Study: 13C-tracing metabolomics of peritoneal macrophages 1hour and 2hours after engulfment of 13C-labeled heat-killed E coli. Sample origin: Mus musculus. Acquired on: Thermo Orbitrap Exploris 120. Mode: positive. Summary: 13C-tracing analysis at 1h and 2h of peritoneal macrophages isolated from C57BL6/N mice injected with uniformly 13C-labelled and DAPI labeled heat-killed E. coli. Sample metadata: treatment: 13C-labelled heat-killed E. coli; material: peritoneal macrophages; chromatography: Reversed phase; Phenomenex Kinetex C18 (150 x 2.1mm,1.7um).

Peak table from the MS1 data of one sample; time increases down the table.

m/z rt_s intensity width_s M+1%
215.965 36 1.9e5 1 -
261.119 36 1.8e5 1 -
274.990 36 1.7e5 2 -
305.949 36 1.3e5 1 -
88.039 36 1.2e5 1 -
283.101 36 1.1e5 1 -
274.187 36 1.3e6 1 -
185.960 36 1.2e6 2 -
130.050 36 7.7e5 4 -
227.944 36 6.7e5 1 -
289.945 36 6.6e5 3 -
285.903 36 5.6e5 1 -
290.182 36 4.0e5 1 -
297.968 36 3.7e5 2 -
305.919 36 2.7e5 2 -
316.982 36 2.5e5 1 -
275.135 36 2.5e5 1 -
325.005 36 2.1e5 1 -
317.193 36 2.1e5 1 -
284.889 36 1.9e5 3 -
405.862 36 9.6e4 1 -
349.900 36 7.7e4 1 -
311.927 36 7.7e4 1 -
118.086 37 1.5e6 1 -
120.066 37 6.5e5 3 -
108.084 37 5.1e5 1 -
207.098 37 3.0e5 3 -
164.029 37 2.2e5 2 -
339.021 37 1.7e5 1 -
409.903 37 1.5e5 2 -
361.003 37 1.5e5 1 -
229.079 37 1.5e5 2 -
217.166 37 1.1e5 1 -
329.923 37 9.9e4 1 -
273.962 37 9.4e4 2 -
192.024 37 1.3e6 2 8
214.006 37 5.7e5 2 -
311.983 37 4.7e5 2 -
271.965 37 3.6e5 2 -
333.965 37 3.1e5 2 -
